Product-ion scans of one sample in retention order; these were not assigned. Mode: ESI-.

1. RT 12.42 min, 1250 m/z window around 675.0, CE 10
| m/z | rel. int. |
|---|---|
| 97.0 | 253 |
| 99.9 | 271 |
| 113.0 | 355 |
| 131.0 | 181 |
| 169.0 | 760 |
| 175.0 | 429 |
| 183.0 | 949 |
| 184.0 | 368 |
| 219.0 | 270 |
| 248.1 | 155 |
| 293.2 | 313 |
| 297.2 | 260 |
| 311.2 | 829 |
| 312.2 | 182 |
| 325.2 | 522 |
| 339.2 | 240 |
| 369.0 | 999 |
| 519.2 | 266 |

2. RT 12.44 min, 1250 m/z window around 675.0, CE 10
| m/z | rel. int. |
|---|---|
| 97.0 | 271 |
| 99.9 | 286 |
| 113.0 | 376 |
| 131.0 | 188 |
| 169.0 | 795 |
| 175.0 | 449 |
| 183.0 | 997 |
| 184.0 | 413 |
| 219.0 | 267 |
| 248.1 | 154 |
| 293.2 | 330 |
| 297.2 | 282 |
| 311.2 | 878 |
| 312.2 | 174 |
| 325.2 | 540 |
| 339.2 | 259 |
| 369.0 | 999 |
| 519.2 | 268 |

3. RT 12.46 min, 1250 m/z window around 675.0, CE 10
| m/z | rel. int. |
|---|---|
| 97.0 | 259 |
| 99.9 | 274 |
| 113.0 | 374 |
| 131.0 | 190 |
| 147.0 | 151 |
| 169.0 | 757 |
| 175.0 | 436 |
| 183.0 | 999 |
| 184.0 | 371 |
| 219.0 | 251 |
| 293.2 | 306 |
| 297.2 | 290 |
| 311.2 | 857 |
| 312.2 | 178 |
| 325.2 | 519 |
| 339.2 | 241 |
| 369.0 | 979 |
| 519.2 | 258 |

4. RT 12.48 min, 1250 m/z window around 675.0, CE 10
| m/z | rel. int. |
|---|---|
| 97.0 | 251 |
| 99.9 | 278 |
| 113.0 | 379 |
| 131.0 | 172 |
| 147.0 | 149 |
| 169.0 | 802 |
| 175.0 | 449 |
| 183.0 | 999 |
| 184.0 | 373 |
| 219.0 | 245 |
| 293.2 | 318 |
| 297.2 | 298 |
| 311.2 | 839 |
| 312.2 | 170 |
| 325.2 | 552 |
| 339.2 | 235 |
| 369.0 | 966 |
| 519.2 | 265 |

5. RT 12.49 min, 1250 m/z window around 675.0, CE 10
| m/z | rel. int. |
|---|---|
| 97.0 | 256 |
| 99.9 | 261 |
| 113.0 | 371 |
| 119.1 | 151 |
| 131.0 | 191 |
| 169.0 | 787 |
| 175.0 | 425 |
| 183.0 | 982 |
| 184.0 | 365 |
| 219.0 | 264 |
| 293.2 | 310 |
| 297.2 | 284 |
| 311.2 | 818 |
| 312.2 | 165 |
| 325.2 | 535 |
| 339.2 | 263 |
| 369.0 | 999 |
| 519.2 | 256 |

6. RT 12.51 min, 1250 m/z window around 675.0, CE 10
| m/z | rel. int. |
|---|---|
| 97.0 | 244 |
| 99.9 | 265 |
| 113.0 | 367 |
| 131.0 | 170 |
| 147.0 | 143 |
| 169.0 | 767 |
| 175.0 | 400 |
| 183.0 | 946 |
| 184.0 | 366 |
| 219.0 | 259 |
| 293.2 | 309 |
| 297.2 | 270 |
| 311.2 | 838 |
| 312.2 | 155 |
| 325.2 | 500 |
| 339.2 | 227 |
| 369.0 | 999 |
| 519.2 | 250 |

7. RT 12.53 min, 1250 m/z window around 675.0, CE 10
| m/z | rel. int. |
|---|---|
| 97.0 | 239 |
| 99.9 | 252 |
| 113.0 | 364 |
| 131.0 | 169 |
| 147.0 | 147 |
| 169.0 | 771 |
| 175.0 | 414 |
| 183.0 | 931 |
| 184.0 | 355 |
| 219.0 | 258 |
| 293.2 | 316 |
| 297.2 | 280 |
| 311.2 | 820 |
| 312.2 | 171 |
| 325.2 | 548 |
| 339.2 | 253 |
| 369.0 | 999 |
| 519.2 | 246 |

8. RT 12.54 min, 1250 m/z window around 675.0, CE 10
| m/z | rel. int. |
|---|---|
| 97.0 | 242 |
| 99.9 | 236 |
| 113.0 | 367 |
| 119.1 | 157 |
| 131.0 | 184 |
| 169.0 | 777 |
| 175.0 | 438 |
| 183.0 | 979 |
| 184.0 | 381 |
| 219.0 | 252 |
| 293.2 | 303 |
| 297.2 | 286 |
| 311.2 | 839 |
| 312.2 | 178 |
| 325.2 | 592 |
| 339.2 | 260 |
| 369.0 | 999 |
| 519.2 | 246 |

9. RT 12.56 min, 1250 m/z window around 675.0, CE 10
| m/z | rel. int. |
|---|---|
| 97.0 | 246 |
| 99.9 | 238 |
| 113.0 | 351 |
| 119.1 | 152 |
| 131.0 | 152 |
| 169.0 | 773 |
| 175.0 | 410 |
| 183.0 | 967 |
| 184.0 | 370 |
| 219.0 | 244 |
| 293.2 | 303 |
| 297.2 | 270 |
| 311.2 | 829 |
| 312.2 | 163 |
| 325.2 | 587 |
| 339.2 | 251 |
| 369.0 | 999 |
| 519.2 | 239 |

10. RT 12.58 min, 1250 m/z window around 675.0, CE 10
| m/z | rel. int. |
|---|---|
| 97.0 | 243 |
| 99.9 | 225 |
| 113.0 | 372 |
| 119.1 | 154 |
| 131.0 | 178 |
| 169.0 | 776 |
| 175.0 | 421 |
| 183.0 | 999 |
| 184.0 | 359 |
| 219.0 | 240 |
| 293.2 | 300 |
| 297.2 | 277 |
| 311.2 | 807 |
| 312.2 | 172 |
| 325.2 | 568 |
| 339.2 | 248 |
| 369.0 | 981 |
| 519.2 | 234 |

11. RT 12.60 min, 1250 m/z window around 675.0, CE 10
| m/z | rel. int. |
|---|---|
| 97.0 | 240 |
| 99.9 | 224 |
| 113.0 | 371 |
| 119.1 | 158 |
| 131.0 | 161 |
| 169.0 | 777 |
| 175.0 | 415 |
| 183.0 | 991 |
| 184.0 | 367 |
| 219.0 | 255 |
| 293.2 | 307 |
| 297.2 | 284 |
| 311.2 | 803 |
| 312.2 | 164 |
| 325.2 | 570 |
| 339.2 | 261 |
| 369.0 | 999 |
| 519.2 | 238 |

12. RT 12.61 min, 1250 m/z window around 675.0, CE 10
| m/z | rel. int. |
|---|---|
| 97.0 | 229 |
| 99.9 | 219 |
| 113.0 | 355 |
| 119.1 | 143 |
| 131.0 | 167 |
| 169.0 | 754 |
| 175.0 | 420 |
| 183.0 | 991 |
| 184.0 | 350 |
| 219.0 | 229 |
| 293.2 | 313 |
| 297.2 | 267 |
| 311.2 | 793 |
| 312.2 | 160 |
| 325.2 | 575 |
| 339.2 | 254 |
| 369.0 | 999 |
| 519.2 | 225 |

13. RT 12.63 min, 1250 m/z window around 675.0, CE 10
| m/z | rel. int. |
|---|---|
| 97.0 | 222 |
| 99.9 | 228 |
| 113.0 | 355 |
| 119.1 | 147 |
| 131.0 | 172 |
| 169.0 | 758 |
| 175.0 | 397 |
| 183.0 | 990 |
| 184.0 | 349 |
| 219.0 | 246 |
| 293.2 | 274 |
| 297.2 | 268 |
| 311.2 | 834 |
| 312.2 | 168 |
| 325.2 | 596 |
| 339.2 | 265 |
| 369.0 | 999 |
| 519.2 | 234 |

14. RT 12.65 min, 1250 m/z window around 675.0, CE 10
| m/z | rel. int. |
|---|---|
| 97.0 | 215 |
| 99.9 | 202 |
| 113.0 | 348 |
| 119.1 | 142 |
| 131.0 | 154 |
| 169.0 | 773 |
| 175.0 | 396 |
| 183.0 | 999 |
| 184.0 | 340 |
| 219.0 | 234 |
| 293.2 | 272 |
| 297.2 | 264 |
| 311.2 | 799 |
| 312.2 | 160 |
| 325.2 | 614 |
| 339.2 | 256 |
| 369.0 | 945 |
| 519.2 | 230 |

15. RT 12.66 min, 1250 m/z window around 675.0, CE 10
| m/z | rel. int. |
|---|---|
| 97.0 | 214 |
| 99.9 | 212 |
| 113.0 | 357 |
| 119.1 | 145 |
| 131.0 | 166 |
| 169.0 | 744 |
| 175.0 | 415 |
| 183.0 | 979 |
| 184.0 | 327 |
| 219.0 | 255 |
| 293.2 | 259 |
| 297.2 | 268 |
| 311.2 | 796 |
| 312.2 | 158 |
| 325.2 | 620 |
| 339.2 | 262 |
| 369.0 | 999 |
| 519.2 | 234 |

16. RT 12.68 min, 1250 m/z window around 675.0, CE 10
| m/z | rel. int. |
|---|---|
| 97.0 | 229 |
| 99.9 | 209 |
| 113.0 | 345 |
| 169.0 | 742 |
| 175.0 | 375 |
| 183.0 | 999 |
| 184.0 | 356 |
| 219.0 | 253 |
| 293.2 | 252 |
| 297.2 | 266 |
| 311.2 | 794 |
| 312.2 | 156 |
| 325.2 | 613 |
| 339.2 | 281 |
| 369.0 | 991 |
| 390.3 | 159 |
| 413.0 | 152 |
| 519.2 | 226 |

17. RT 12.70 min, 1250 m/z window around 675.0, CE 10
| m/z | rel. int. |
|---|---|
| 97.0 | 211 |
| 99.9 | 189 |
| 113.0 | 300 |
| 169.0 | 707 |
| 175.0 | 343 |
| 183.0 | 902 |
| 184.0 | 313 |
| 219.0 | 241 |
| 248.1 | 196 |
| 293.2 | 225 |
| 297.2 | 222 |
| 311.2 | 727 |
| 325.2 | 578 |
| 339.2 | 259 |
| 369.0 | 999 |
| 390.3 | 606 |
| 413.0 | 181 |
| 519.2 | 200 |

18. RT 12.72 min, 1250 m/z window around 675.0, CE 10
| m/z | rel. int. |
|---|---|
| 97.0 | 214 |
| 99.9 | 179 |
| 113.0 | 286 |
| 169.0 | 679 |
| 175.0 | 334 |
| 183.0 | 880 |
| 184.0 | 276 |
| 219.0 | 228 |
| 293.2 | 204 |
| 297.2 | 218 |
| 311.2 | 666 |
| 325.2 | 553 |
| 339.2 | 225 |
| 369.0 | 999 |
| 390.3 | 836 |
| 391.3 | 217 |
| 413.0 | 201 |
| 519.2 | 193 |

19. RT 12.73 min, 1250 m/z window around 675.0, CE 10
| m/z | rel. int. |
|---|---|
| 97.0 | 239 |
| 99.9 | 185 |
| 113.0 | 298 |
| 169.0 | 732 |
| 175.0 | 357 |
| 183.0 | 953 |
| 184.0 | 313 |
| 219.0 | 238 |
| 293.2 | 215 |
| 297.2 | 247 |
| 311.2 | 725 |
| 325.2 | 641 |
| 339.2 | 266 |
| 369.0 | 999 |
| 390.3 | 628 |
| 391.3 | 168 |
| 413.0 | 197 |
| 519.2 | 198 |

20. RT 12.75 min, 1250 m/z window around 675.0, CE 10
| m/z | rel. int. |
|---|---|
| 97.0 | 275 |
| 99.9 | 194 |
| 113.0 | 339 |
| 169.0 | 743 |
| 175.0 | 358 |
| 183.0 | 999 |
| 184.0 | 326 |
| 219.0 | 255 |
| 293.2 | 223 |
| 297.2 | 243 |
| 311.2 | 763 |
| 312.2 | 153 |
| 325.2 | 695 |
| 339.2 | 280 |
| 369.0 | 952 |
| 390.3 | 239 |
| 413.0 | 158 |
| 519.2 | 196 |

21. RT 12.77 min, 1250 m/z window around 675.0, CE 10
| m/z | rel. int. |
|---|---|
| 97.0 | 275 |
| 99.9 | 188 |
| 113.0 | 317 |
| 119.1 | 154 |
| 169.0 | 700 |
| 175.0 | 351 |
| 183.0 | 999 |
| 184.0 | 325 |
| 219.0 | 235 |
| 293.2 | 201 |
| 297.2 | 234 |
| 311.2 | 720 |
| 312.2 | 146 |
| 325.2 | 676 |
| 326.2 | 149 |
| 339.2 | 275 |
| 369.0 | 921 |
| 519.2 | 198 |

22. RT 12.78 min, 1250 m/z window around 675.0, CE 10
| m/z | rel. int. |
|---|---|
| 97.0 | 278 |
| 99.9 | 191 |
| 113.0 | 320 |
| 119.1 | 159 |
| 131.0 | 145 |
| 169.0 | 725 |
| 175.0 | 361 |
| 183.0 | 999 |
| 184.0 | 312 |
| 219.0 | 235 |
| 293.2 | 204 |
| 297.2 | 232 |
| 311.2 | 744 |
| 325.2 | 691 |
| 326.2 | 160 |
| 339.2 | 270 |
| 369.0 | 909 |
| 519.2 | 204 |

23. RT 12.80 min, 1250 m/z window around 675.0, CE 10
| m/z | rel. int. |
|---|---|
| 97.0 | 266 |
| 99.9 | 171 |
| 113.0 | 310 |
| 119.1 | 151 |
| 169.0 | 685 |
| 175.0 | 350 |
| 183.0 | 999 |
| 184.0 | 303 |
| 219.0 | 225 |
| 293.2 | 190 |
| 297.2 | 227 |
| 311.2 | 720 |
| 312.2 | 151 |
| 325.2 | 694 |
| 326.2 | 159 |
| 339.2 | 282 |
| 369.0 | 904 |
| 519.2 | 203 |

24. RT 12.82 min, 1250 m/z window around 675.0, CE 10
| m/z | rel. int. |
|---|---|
| 97.0 | 280 |
| 99.9 | 177 |
| 113.0 | 293 |
| 119.1 | 146 |
| 169.0 | 685 |
| 175.0 | 345 |
| 183.0 | 999 |
| 184.0 | 295 |
| 219.0 | 233 |
| 279.1 | 149 |
| 293.2 | 183 |
| 297.2 | 243 |
| 311.2 | 735 |
| 325.2 | 736 |
| 326.2 | 167 |
| 339.2 | 291 |
| 369.0 | 895 |
| 519.2 | 197 |

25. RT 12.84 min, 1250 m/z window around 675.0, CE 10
| m/z | rel. int. |
|---|---|
| 97.0 | 241 |
| 99.9 | 169 |
| 113.0 | 291 |
| 119.1 | 149 |
| 169.0 | 647 |
| 175.0 | 333 |
| 183.0 | 999 |
| 184.0 | 308 |
| 219.0 | 216 |
| 293.2 | 182 |
| 297.2 | 221 |
| 311.2 | 676 |
| 312.2 | 137 |
| 325.2 | 709 |
| 326.2 | 159 |
| 339.2 | 270 |
| 369.0 | 808 |
| 519.2 | 187 |

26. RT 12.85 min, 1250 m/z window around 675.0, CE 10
| m/z | rel. int. |
|---|---|
| 97.0 | 223 |
| 99.9 | 164 |
| 113.0 | 302 |
| 169.0 | 641 |
| 175.0 | 339 |
| 183.0 | 999 |
| 184.0 | 288 |
| 219.0 | 211 |
| 272.0 | 173 |
| 274.0 | 178 |
| 293.2 | 184 |
| 297.2 | 237 |
| 311.2 | 698 |
| 325.2 | 746 |
| 326.2 | 166 |
| 339.2 | 287 |
| 369.0 | 844 |
| 519.2 | 193 |

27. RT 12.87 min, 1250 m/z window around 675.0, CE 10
| m/z | rel. int. |
|---|---|
| 97.0 | 198 |
| 99.9 | 161 |
| 113.0 | 282 |
| 119.1 | 159 |
| 169.0 | 606 |
| 175.0 | 310 |
| 183.0 | 999 |
| 184.0 | 299 |
| 219.0 | 198 |
| 272.0 | 609 |
| 274.0 | 608 |
| 297.2 | 204 |
| 311.2 | 664 |
| 325.2 | 728 |
| 326.2 | 168 |
| 339.2 | 282 |
| 369.0 | 791 |
| 519.2 | 180 |

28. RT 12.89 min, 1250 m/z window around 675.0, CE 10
| m/z | rel. int. |
|---|---|
| 97.0 | 164 |
| 99.9 | 149 |
| 113.0 | 270 |
| 119.1 | 153 |
| 169.0 | 607 |
| 175.0 | 313 |
| 183.0 | 999 |
| 184.0 | 273 |
| 219.0 | 194 |
| 272.0 | 904 |
| 274.0 | 891 |
| 297.2 | 207 |
| 311.2 | 642 |
| 325.2 | 740 |
| 326.2 | 170 |
| 339.2 | 273 |
| 369.0 | 769 |
| 519.2 | 164 |

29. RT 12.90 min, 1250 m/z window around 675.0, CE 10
| m/z | rel. int. |
|---|---|
| 97.0 | 178 |
| 99.9 | 156 |
| 113.0 | 282 |
| 119.1 | 157 |
| 169.0 | 622 |
| 175.0 | 313 |
| 183.0 | 999 |
| 184.0 | 292 |
| 219.0 | 200 |
| 272.0 | 747 |
| 274.0 | 744 |
| 297.2 | 214 |
| 311.2 | 673 |
| 325.2 | 802 |
| 326.2 | 172 |
| 339.2 | 283 |
| 369.0 | 824 |
| 519.2 | 176 |

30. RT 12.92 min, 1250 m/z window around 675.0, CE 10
| m/z | rel. int. |
|---|---|
| 97.0 | 152 |
| 99.9 | 150 |
| 113.0 | 278 |
| 119.1 | 145 |
| 169.0 | 609 |
| 175.0 | 320 |
| 183.0 | 999 |
| 184.0 | 301 |
| 219.0 | 203 |
| 272.0 | 408 |
| 274.0 | 402 |
| 297.2 | 211 |
| 311.2 | 639 |
| 325.2 | 792 |
| 326.2 | 169 |
| 339.2 | 282 |
| 369.0 | 809 |
| 519.2 | 165 |

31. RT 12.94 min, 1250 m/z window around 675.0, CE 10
| m/z | rel. int. |
|---|---|
| 97.0 | 141 |
| 99.9 | 154 |
| 113.0 | 274 |
| 119.1 | 145 |
| 169.0 | 609 |
| 175.0 | 294 |
| 183.0 | 999 |
| 184.0 | 285 |
| 219.0 | 204 |
| 272.0 | 238 |
| 274.0 | 225 |
| 297.2 | 210 |
| 311.2 | 627 |
| 325.2 | 807 |
| 326.2 | 175 |
| 339.2 | 283 |
| 369.0 | 846 |
| 519.2 | 161 |

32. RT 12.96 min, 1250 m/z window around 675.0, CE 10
| m/z | rel. int. |
|---|---|
| 99.9 | 152 |
| 113.0 | 279 |
| 119.1 | 163 |
| 169.0 | 652 |
| 175.0 | 306 |
| 183.0 | 999 |
| 184.0 | 274 |
| 219.0 | 204 |
| 272.0 | 160 |
| 274.0 | 163 |
| 297.2 | 200 |
| 311.2 | 610 |
| 325.2 | 804 |
| 326.2 | 181 |
| 339.2 | 285 |
| 369.0 | 880 |
| 413.0 | 153 |
| 519.2 | 159 |

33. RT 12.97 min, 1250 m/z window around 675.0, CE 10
| m/z | rel. int. |
|---|---|
| 97.0 | 137 |
| 99.9 | 141 |
| 113.0 | 270 |
| 119.1 | 159 |
| 169.0 | 634 |
| 175.0 | 298 |
| 183.0 | 999 |
| 184.0 | 282 |
| 219.0 | 200 |
| 272.0 | 121 |
| 297.2 | 202 |
| 311.2 | 598 |
| 325.2 | 828 |
| 326.2 | 184 |
| 339.2 | 289 |
| 369.0 | 843 |
| 413.0 | 140 |
| 519.2 | 155 |

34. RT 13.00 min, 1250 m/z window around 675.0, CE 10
| m/z | rel. int. |
|---|---|
| 97.0 | 131 |
| 99.9 | 137 |
| 113.0 | 246 |
| 119.1 | 148 |
| 169.0 | 634 |
| 175.0 | 317 |
| 183.0 | 999 |
| 184.0 | 260 |
| 219.0 | 205 |
| 297.2 | 192 |
| 311.2 | 605 |
| 312.2 | 127 |
| 325.2 | 879 |
| 326.2 | 193 |
| 339.2 | 298 |
| 369.0 | 844 |
| 413.0 | 127 |
| 519.2 | 149 |

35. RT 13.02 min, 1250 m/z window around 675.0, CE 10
| m/z | rel. int. |
|---|---|
| 97.0 | 113 |
| 99.9 | 131 |
| 113.0 | 240 |
| 119.1 | 151 |
| 169.0 | 584 |
| 175.0 | 260 |
| 183.0 | 999 |
| 184.0 | 256 |
| 219.0 | 181 |
| 297.2 | 191 |
| 311.2 | 567 |
| 312.2 | 109 |
| 325.2 | 849 |
| 326.2 | 189 |
| 339.2 | 290 |
| 369.0 | 753 |
| 413.0 | 117 |
| 519.2 | 142 |

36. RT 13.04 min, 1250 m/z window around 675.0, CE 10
| m/z | rel. int. |
|---|---|
| 97.0 | 122 |
| 99.9 | 142 |
| 113.0 | 253 |
| 119.1 | 150 |
| 169.0 | 614 |
| 175.0 | 291 |
| 183.0 | 999 |
| 184.0 | 273 |
| 219.0 | 199 |
| 297.2 | 201 |
| 311.2 | 597 |
| 312.2 | 121 |
| 325.2 | 898 |
| 326.2 | 206 |
| 339.2 | 309 |
| 369.0 | 802 |
| 413.0 | 116 |
| 519.2 | 145 |

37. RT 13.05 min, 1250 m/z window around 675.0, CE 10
| m/z | rel. int. |
|---|---|
| 97.0 | 115 |
| 99.9 | 127 |
| 113.0 | 243 |
| 119.1 | 152 |
| 169.0 | 581 |
| 175.0 | 279 |
| 183.0 | 999 |
| 184.0 | 259 |
| 219.0 | 194 |
| 297.2 | 190 |
| 311.2 | 570 |
| 312.2 | 113 |
| 325.2 | 885 |
| 326.2 | 192 |
| 339.2 | 294 |
| 369.0 | 768 |
| 413.0 | 125 |
| 519.2 | 147 |

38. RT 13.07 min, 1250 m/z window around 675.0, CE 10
| m/z | rel. int. |
|---|---|
| 97.0 | 114 |
| 99.9 | 123 |
| 113.0 | 246 |
| 119.1 | 155 |
| 169.0 | 596 |
| 175.0 | 273 |
| 183.0 | 999 |
| 184.0 | 250 |
| 219.0 | 197 |
| 297.2 | 188 |
| 311.2 | 552 |
| 325.2 | 950 |
| 326.2 | 198 |
| 339.2 | 306 |
| 369.0 | 797 |
| 413.0 | 124 |
| 441.3 | 114 |
| 519.2 | 147 |

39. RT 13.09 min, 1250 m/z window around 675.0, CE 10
| m/z | rel. int. |
|---|---|
| 99.9 | 125 |
| 113.0 | 230 |
| 119.1 | 145 |
| 169.0 | 558 |
| 175.0 | 253 |
| 183.0 | 999 |
| 184.0 | 246 |
| 219.0 | 175 |
| 297.2 | 178 |
| 311.2 | 523 |
| 312.2 | 106 |
| 325.2 | 896 |
| 326.2 | 205 |
| 339.2 | 293 |
| 369.0 | 734 |
| 413.0 | 114 |
| 441.3 | 114 |
| 519.2 | 128 |

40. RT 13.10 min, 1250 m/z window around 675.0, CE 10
| m/z | rel. int. |
|---|---|
| 97.0 | 108 |
| 99.9 | 115 |
| 113.0 | 229 |
| 119.1 | 142 |
| 169.0 | 572 |
| 175.0 | 243 |
| 183.0 | 999 |
| 184.0 | 234 |
| 219.0 | 190 |
| 297.2 | 178 |
| 311.2 | 516 |
| 312.2 | 106 |
| 325.2 | 926 |
| 326.2 | 206 |
| 339.2 | 306 |
| 369.0 | 767 |
| 441.3 | 128 |
| 519.2 | 132 |

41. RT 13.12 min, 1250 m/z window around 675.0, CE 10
| m/z | rel. int. |
|---|---|
| 99.9 | 118 |
| 113.0 | 223 |
| 119.1 | 145 |
| 169.0 | 557 |
| 175.0 | 243 |
| 183.0 | 999 |
| 184.0 | 245 |
| 219.0 | 176 |
| 297.2 | 181 |
| 311.2 | 508 |
| 312.2 | 106 |
| 325.2 | 956 |
| 326.2 | 209 |
| 339.2 | 297 |
| 369.0 | 742 |
| 413.0 | 106 |
| 441.3 | 121 |
| 519.2 | 138 |

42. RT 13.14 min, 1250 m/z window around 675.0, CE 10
| m/z | rel. int. |
|---|---|
| 97.0 | 101 |
| 99.9 | 113 |
| 113.0 | 207 |
| 119.1 | 140 |
| 169.0 | 535 |
| 175.0 | 239 |
| 183.0 | 999 |
| 184.0 | 238 |
| 219.0 | 171 |
| 297.2 | 166 |
| 311.2 | 489 |
| 325.2 | 931 |
| 326.2 | 204 |
| 339.2 | 289 |
| 369.0 | 690 |
| 413.0 | 104 |
| 441.3 | 119 |
| 519.2 | 121 |

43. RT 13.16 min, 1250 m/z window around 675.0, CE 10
| m/z | rel. int. |
|---|---|
| 97.0 | 104 |
| 99.9 | 115 |
| 113.0 | 220 |
| 119.1 | 154 |
| 169.0 | 546 |
| 175.0 | 227 |
| 183.0 | 999 |
| 184.0 | 224 |
| 219.0 | 168 |
| 297.2 | 165 |
| 311.2 | 482 |
| 325.2 | 933 |
| 326.2 | 203 |
| 339.2 | 298 |
| 369.0 | 690 |
| 413.0 | 101 |
| 441.3 | 124 |
| 519.2 | 113 |

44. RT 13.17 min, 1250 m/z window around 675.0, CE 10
| m/z | rel. int. |
|---|---|
| 99.9 | 112 |
| 113.0 | 232 |
| 119.1 | 151 |
| 169.0 | 567 |
| 175.0 | 241 |
| 183.0 | 999 |
| 184.0 | 237 |
| 219.0 | 185 |
| 297.2 | 172 |
| 311.2 | 503 |
| 312.2 | 108 |
| 325.2 | 983 |
| 326.2 | 223 |
| 339.2 | 312 |
| 369.0 | 736 |
| 413.0 | 100 |
| 441.3 | 134 |
| 519.2 | 119 |

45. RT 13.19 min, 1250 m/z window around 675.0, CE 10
| m/z | rel. int. |
|---|---|
| 99.9 | 108 |
| 113.0 | 229 |
| 119.1 | 141 |
| 169.0 | 572 |
| 175.0 | 241 |
| 183.0 | 994 |
| 184.0 | 225 |
| 219.0 | 177 |
| 277.2 | 139 |
| 297.2 | 156 |
| 311.2 | 480 |
| 315.3 | 151 |
| 325.2 | 999 |
| 326.2 | 210 |
| 339.2 | 312 |
| 369.0 | 714 |
| 441.3 | 140 |
| 519.2 | 115 |

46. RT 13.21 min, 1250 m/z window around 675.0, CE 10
| m/z | rel. int. |
|---|---|
| 99.9 | 104 |
| 113.0 | 227 |
| 119.1 | 158 |
| 169.0 | 538 |
| 175.0 | 222 |
| 183.0 | 999 |
| 184.0 | 229 |
| 219.0 | 175 |
| 297.2 | 152 |
| 311.2 | 463 |
| 315.3 | 223 |
| 325.2 | 968 |
| 326.2 | 212 |
| 339.2 | 300 |
| 369.0 | 680 |
| 413.0 | 102 |
| 441.3 | 126 |
| 519.2 | 105 |

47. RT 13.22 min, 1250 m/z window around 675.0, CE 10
| m/z | rel. int. |
|---|---|
| 113.0 | 220 |
| 119.1 | 141 |
| 169.0 | 522 |
| 175.0 | 216 |
| 183.0 | 999 |
| 184.0 | 215 |
| 219.0 | 165 |
| 297.2 | 154 |
| 311.2 | 457 |
| 313.2 | 163 |
| 315.3 | 138 |
| 325.2 | 975 |
| 326.2 | 222 |
| 339.2 | 299 |
| 369.0 | 689 |
| 413.0 | 103 |
| 441.3 | 125 |
| 519.2 | 110 |

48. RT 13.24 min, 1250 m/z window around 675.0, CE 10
| m/z | rel. int. |
|---|---|
| 99.9 | 100 |
| 113.0 | 210 |
| 119.1 | 154 |
| 169.0 | 530 |
| 175.0 | 213 |
| 183.0 | 995 |
| 184.0 | 223 |
| 219.0 | 157 |
| 297.2 | 152 |
| 311.2 | 445 |
| 313.2 | 184 |
| 325.2 | 999 |
| 326.2 | 224 |
| 339.2 | 309 |
| 369.0 | 680 |
| 413.0 | 108 |
| 441.3 | 133 |
| 519.2 | 105 |

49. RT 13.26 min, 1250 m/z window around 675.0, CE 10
| m/z | rel. int. |
|---|---|
| 99.9 | 98 |
| 113.0 | 199 |
| 119.1 | 157 |
| 169.0 | 518 |
| 175.0 | 208 |
| 183.0 | 972 |
| 184.0 | 211 |
| 219.0 | 175 |
| 297.2 | 154 |
| 311.2 | 445 |
| 312.2 | 100 |
| 325.2 | 999 |
| 326.2 | 219 |
| 339.2 | 313 |
| 369.0 | 695 |
| 413.0 | 107 |
| 441.3 | 126 |
| 519.2 | 104 |

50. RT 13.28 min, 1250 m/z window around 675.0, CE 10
| m/z | rel. int. |
|---|---|
| 99.9 | 98 |
| 113.0 | 193 |
| 119.1 | 157 |
| 169.0 | 502 |
| 175.0 | 210 |
| 183.0 | 997 |
| 184.0 | 220 |
| 219.0 | 159 |
| 297.2 | 150 |
| 311.2 | 449 |
| 312.2 | 88 |
| 325.2 | 999 |
| 326.2 | 216 |
| 339.2 | 315 |
| 369.0 | 663 |
| 413.0 | 102 |
| 441.3 | 124 |
| 519.2 | 102 |

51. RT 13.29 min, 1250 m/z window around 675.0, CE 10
| m/z | rel. int. |
|---|---|
| 99.9 | 92 |
| 113.0 | 196 |
| 119.1 | 156 |
| 169.0 | 500 |
| 175.0 | 201 |
| 183.0 | 986 |
| 184.0 | 210 |
| 219.0 | 160 |
| 297.2 | 150 |
| 311.2 | 428 |
| 312.2 | 95 |
| 325.2 | 999 |
| 326.2 | 222 |
| 339.2 | 310 |
| 369.0 | 645 |
| 413.0 | 100 |
| 441.3 | 124 |
| 519.2 | 98 |

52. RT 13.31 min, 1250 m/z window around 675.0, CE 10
| m/z | rel. int. |
|---|---|
| 97.0 | 92 |
| 99.9 | 92 |
| 113.0 | 190 |
| 119.1 | 150 |
| 169.0 | 517 |
| 175.0 | 202 |
| 183.0 | 990 |
| 184.0 | 215 |
| 219.0 | 164 |
| 297.2 | 146 |
| 311.2 | 442 |
| 325.2 | 999 |
| 326.2 | 226 |
| 339.2 | 321 |
| 369.0 | 677 |
| 413.0 | 99 |
| 441.3 | 131 |
| 519.2 | 94 |

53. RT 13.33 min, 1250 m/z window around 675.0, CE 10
| m/z | rel. int. |
|---|---|
| 99.9 | 85 |
| 113.0 | 192 |
| 119.1 | 146 |
| 169.0 | 491 |
| 175.0 | 189 |
| 183.0 | 958 |
| 184.0 | 208 |
| 219.0 | 153 |
| 297.2 | 135 |
| 311.2 | 433 |
| 325.2 | 999 |
| 326.2 | 222 |
| 339.2 | 311 |
| 369.0 | 655 |
| 413.0 | 95 |
| 441.3 | 125 |
| 451.4 | 159 |
| 519.2 | 86 |

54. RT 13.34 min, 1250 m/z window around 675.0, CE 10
| m/z | rel. int. |
|---|---|
| 99.9 | 85 |
| 113.0 | 194 |
| 119.1 | 147 |
| 169.0 | 498 |
| 175.0 | 189 |
| 183.0 | 968 |
| 184.0 | 200 |
| 219.0 | 152 |
| 297.2 | 135 |
| 311.2 | 404 |
| 325.2 | 999 |
| 326.2 | 218 |
| 339.2 | 309 |
| 369.0 | 652 |
| 413.0 | 98 |
| 441.3 | 120 |
| 451.4 | 111 |
| 519.2 | 93 |

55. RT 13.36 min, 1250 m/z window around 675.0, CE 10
| m/z | rel. int. |
|---|---|
| 99.9 | 85 |
| 113.0 | 181 |
| 119.1 | 149 |
| 169.0 | 498 |
| 175.0 | 183 |
| 183.0 | 990 |
| 184.0 | 207 |
| 219.0 | 159 |
| 297.2 | 139 |
| 311.2 | 404 |
| 312.2 | 94 |
| 325.2 | 999 |
| 326.2 | 224 |
| 339.2 | 313 |
| 369.0 | 653 |
| 413.0 | 95 |
| 441.3 | 119 |
| 519.2 | 91 |

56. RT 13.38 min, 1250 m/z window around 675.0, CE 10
| m/z | rel. int. |
|---|---|
| 99.9 | 83 |
| 113.0 | 185 |
| 119.1 | 148 |
| 169.0 | 499 |
| 175.0 | 186 |
| 183.0 | 978 |
| 184.0 | 202 |
| 219.0 | 155 |
| 297.2 | 142 |
| 311.2 | 415 |
| 312.2 | 83 |
| 325.2 | 999 |
| 326.2 | 212 |
| 339.2 | 324 |
| 369.0 | 648 |
| 413.0 | 91 |
| 441.3 | 122 |
| 519.2 | 87 |

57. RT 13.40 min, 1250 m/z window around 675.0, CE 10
| m/z | rel. int. |
|---|---|
| 113.0 | 176 |
| 119.1 | 146 |
| 169.0 | 503 |
| 175.0 | 180 |
| 183.0 | 968 |
| 184.0 | 205 |
| 219.0 | 157 |
| 221.2 | 104 |
| 297.2 | 130 |
| 311.2 | 415 |
| 312.2 | 83 |
| 325.2 | 999 |
| 326.2 | 220 |
| 339.2 | 329 |
| 369.0 | 651 |
| 413.0 | 92 |
| 441.3 | 112 |
| 519.2 | 87 |

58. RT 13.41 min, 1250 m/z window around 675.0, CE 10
| m/z | rel. int. |
|---|---|
| 113.0 | 186 |
| 119.1 | 155 |
| 169.0 | 510 |
| 175.0 | 191 |
| 183.0 | 995 |
| 184.0 | 202 |
| 219.0 | 158 |
| 221.2 | 258 |
| 297.2 | 133 |
| 311.2 | 415 |
| 312.2 | 83 |
| 325.2 | 999 |
| 326.2 | 230 |
| 339.2 | 340 |
| 369.0 | 663 |
| 413.0 | 98 |
| 441.3 | 117 |
| 519.2 | 85 |

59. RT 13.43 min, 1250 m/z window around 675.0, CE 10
| m/z | rel. int. |
|---|---|
| 99.9 | 84 |
| 113.0 | 179 |
| 119.1 | 149 |
| 169.0 | 514 |
| 175.0 | 185 |
| 183.0 | 980 |
| 184.0 | 195 |
| 219.0 | 164 |
| 221.2 | 234 |
| 297.2 | 129 |
| 311.2 | 401 |
| 325.2 | 999 |
| 326.2 | 223 |
| 339.2 | 341 |
| 369.0 | 696 |
| 413.0 | 103 |
| 441.3 | 112 |
| 519.2 | 83 |

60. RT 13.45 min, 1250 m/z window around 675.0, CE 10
| m/z | rel. int. |
|---|---|
| 113.0 | 178 |
| 119.1 | 154 |
| 164.0 | 97 |
| 169.0 | 510 |
| 175.0 | 174 |
| 183.0 | 963 |
| 184.0 | 196 |
| 219.0 | 161 |
| 221.2 | 113 |
| 297.2 | 134 |
| 311.2 | 386 |
| 312.2 | 86 |
| 325.2 | 999 |
| 326.2 | 226 |
| 339.2 | 339 |
| 369.0 | 681 |
| 413.0 | 110 |
| 441.3 | 110 |

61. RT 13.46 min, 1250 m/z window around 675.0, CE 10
| m/z | rel. int. |
|---|---|
| 97.0 | 81 |
| 113.0 | 171 |
| 119.1 | 153 |
| 169.0 | 500 |
| 175.0 | 179 |
| 183.0 | 970 |
| 184.0 | 195 |
| 219.0 | 165 |
| 297.2 | 130 |
| 311.2 | 381 |
| 312.2 | 85 |
| 325.2 | 999 |
| 326.2 | 217 |
| 339.2 | 335 |
| 369.0 | 690 |
| 413.0 | 110 |
| 441.3 | 103 |
| 519.2 | 81 |

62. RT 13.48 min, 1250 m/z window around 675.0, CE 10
| m/z | rel. int. |
|---|---|
| 113.0 | 175 |
| 119.1 | 153 |
| 169.0 | 503 |
| 175.0 | 179 |
| 183.0 | 973 |
| 184.0 | 189 |
| 219.0 | 170 |
| 297.2 | 130 |
| 311.2 | 382 |
| 312.2 | 78 |
| 325.2 | 999 |
| 326.2 | 221 |
| 327.2 | 82 |
| 339.2 | 348 |
| 369.0 | 669 |
| 413.0 | 103 |
| 441.3 | 101 |
| 519.2 | 82 |

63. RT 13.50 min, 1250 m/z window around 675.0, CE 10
| m/z | rel. int. |
|---|---|
| 97.0 | 82 |
| 113.0 | 172 |
| 119.1 | 145 |
| 169.0 | 512 |
| 175.0 | 173 |
| 183.0 | 980 |
| 184.0 | 201 |
| 219.0 | 164 |
| 297.2 | 140 |
| 311.2 | 391 |
| 325.2 | 999 |
| 326.2 | 216 |
| 339.2 | 344 |
| 340.2 | 83 |
| 369.0 | 704 |
| 413.0 | 100 |
| 441.3 | 96 |
| 519.2 | 81 |

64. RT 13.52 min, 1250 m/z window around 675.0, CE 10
| m/z | rel. int. |
|---|---|
| 97.0 | 80 |
| 113.0 | 175 |
| 119.1 | 150 |
| 169.0 | 506 |
| 175.0 | 177 |
| 183.0 | 969 |
| 184.0 | 191 |
| 219.0 | 158 |
| 297.2 | 132 |
| 311.2 | 383 |
| 325.2 | 999 |
| 326.2 | 208 |
| 327.2 | 80 |
| 339.2 | 344 |
| 340.2 | 80 |
| 369.0 | 675 |
| 413.0 | 97 |
| 441.3 | 97 |

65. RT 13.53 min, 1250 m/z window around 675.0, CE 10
| m/z | rel. int. |
|---|---|
| 97.0 | 87 |
| 113.0 | 174 |
| 119.1 | 154 |
| 169.0 | 530 |
| 175.0 | 183 |
| 183.0 | 979 |
| 184.0 | 192 |
| 219.0 | 170 |
| 297.2 | 131 |
| 311.2 | 383 |
| 325.2 | 999 |
| 326.2 | 217 |
| 339.2 | 361 |
| 340.2 | 82 |
| 369.0 | 683 |
| 413.0 | 99 |
| 441.3 | 98 |
| 519.2 | 81 |

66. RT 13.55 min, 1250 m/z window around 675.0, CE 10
| m/z | rel. int. |
|---|---|
| 97.0 | 87 |
| 113.0 | 173 |
| 119.1 | 145 |
| 169.0 | 542 |
| 175.0 | 172 |
| 183.0 | 965 |
| 184.0 | 193 |
| 219.0 | 167 |
| 297.2 | 134 |
| 311.2 | 388 |
| 315.3 | 99 |
| 325.2 | 999 |
| 326.2 | 222 |
| 339.2 | 369 |
| 340.2 | 82 |
| 369.0 | 702 |
| 413.0 | 106 |
| 441.3 | 91 |

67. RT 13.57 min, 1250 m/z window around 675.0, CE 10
| m/z | rel. int. |
|---|---|
| 97.0 | 93 |
| 113.0 | 175 |
| 119.1 | 152 |
| 169.0 | 540 |
| 175.0 | 167 |
| 183.0 | 984 |
| 184.0 | 186 |
| 219.0 | 170 |
| 297.2 | 136 |
| 311.2 | 387 |
| 315.3 | 82 |
| 325.2 | 999 |
| 326.2 | 221 |
| 339.2 | 373 |
| 340.2 | 85 |
| 369.0 | 694 |
| 413.0 | 98 |
| 441.3 | 86 |

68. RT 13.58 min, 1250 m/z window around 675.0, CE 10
| m/z | rel. int. |
|---|---|
| 97.0 | 96 |
| 113.0 | 175 |
| 119.1 | 151 |
| 169.0 | 543 |
| 175.0 | 179 |
| 183.0 | 981 |
| 184.0 | 188 |
| 219.0 | 170 |
| 297.2 | 132 |
| 309.2 | 86 |
| 311.2 | 384 |
| 325.2 | 999 |
| 326.2 | 215 |
| 339.2 | 374 |
| 340.2 | 82 |
| 369.0 | 710 |
| 413.0 | 101 |
| 441.3 | 84 |

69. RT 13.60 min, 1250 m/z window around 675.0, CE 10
| m/z | rel. int. |
|---|---|
| 97.0 | 104 |
| 113.0 | 181 |
| 119.1 | 157 |
| 169.0 | 563 |
| 175.0 | 181 |
| 183.0 | 995 |
| 184.0 | 195 |
| 219.0 | 169 |
| 297.2 | 138 |
| 309.2 | 96 |
| 311.2 | 388 |
| 325.2 | 999 |
| 326.2 | 224 |
| 339.2 | 384 |
| 340.2 | 87 |
| 369.0 | 737 |
| 413.0 | 101 |
| 441.3 | 80 |

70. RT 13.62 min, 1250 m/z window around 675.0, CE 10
| m/z | rel. int. |
|---|---|
| 97.0 | 109 |
| 113.0 | 178 |
| 119.1 | 151 |
| 169.0 | 542 |
| 175.0 | 181 |
| 183.0 | 999 |
| 184.0 | 200 |
| 219.0 | 176 |
| 297.2 | 138 |
| 309.2 | 107 |
| 311.2 | 380 |
| 312.2 | 82 |
| 325.2 | 991 |
| 326.2 | 210 |
| 339.2 | 388 |
| 340.2 | 88 |
| 369.0 | 694 |
| 413.0 | 104 |

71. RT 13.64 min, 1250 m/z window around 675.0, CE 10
| m/z | rel. int. |
|---|---|
| 97.0 | 113 |
| 99.9 | 80 |
| 113.0 | 177 |
| 119.1 | 148 |
| 169.0 | 547 |
| 175.0 | 179 |
| 183.0 | 972 |
| 184.0 | 190 |
| 219.0 | 170 |
| 297.2 | 142 |
| 309.2 | 112 |
| 311.2 | 365 |
| 325.2 | 999 |
| 326.2 | 215 |
| 339.2 | 389 |
| 340.2 | 89 |
| 369.0 | 716 |
| 413.0 | 105 |

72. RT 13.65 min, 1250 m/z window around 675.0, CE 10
| m/z | rel. int. |
|---|---|
| 97.0 | 118 |
| 99.9 | 81 |
| 113.0 | 174 |
| 119.1 | 151 |
| 169.0 | 563 |
| 175.0 | 180 |
| 183.0 | 995 |
| 184.0 | 183 |
| 219.0 | 170 |
| 297.2 | 139 |
| 309.2 | 128 |
| 311.2 | 378 |
| 325.2 | 999 |
| 326.2 | 216 |
| 339.2 | 408 |
| 340.2 | 89 |
| 369.0 | 725 |
| 413.0 | 107 |

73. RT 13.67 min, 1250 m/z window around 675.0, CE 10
| m/z | rel. int. |
|---|---|
| 97.0 | 126 |
| 99.9 | 83 |
| 113.0 | 185 |
| 119.1 | 154 |
| 169.0 | 556 |
| 175.0 | 183 |
| 183.0 | 979 |
| 184.0 | 193 |
| 219.0 | 176 |
| 297.2 | 138 |
| 309.2 | 146 |
| 311.2 | 387 |
| 325.2 | 999 |
| 326.2 | 210 |
| 339.2 | 408 |
| 340.2 | 89 |
| 369.0 | 738 |
| 413.0 | 111 |

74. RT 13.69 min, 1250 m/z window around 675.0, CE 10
| m/z | rel. int. |
|---|---|
| 97.0 | 132 |
| 99.9 | 90 |
| 113.0 | 182 |
| 119.1 | 149 |
| 169.0 | 560 |
| 175.0 | 187 |
| 183.0 | 999 |
| 184.0 | 193 |
| 219.0 | 171 |
| 297.2 | 145 |
| 309.2 | 153 |
| 311.2 | 379 |
| 325.2 | 996 |
| 326.2 | 215 |
| 339.2 | 413 |
| 340.2 | 90 |
| 369.0 | 726 |
| 413.0 | 102 |

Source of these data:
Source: Homo sapiens
Instrument: Waters Xevo-G2-S
Run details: material: T cells; genotype: untransduced (no CAR); extract: 80% methanol; clinical group: healthy donor; medium: TexMACS with IL-7, IL-15 and 3% human serum; chromatography: Reversed phase; ACQUITY UPLC HSS T3 (100 x 2.1mm,1.8um)
Study: Metabolomic analysis of CAR T-cells and untransduced T-cells from healthy donor
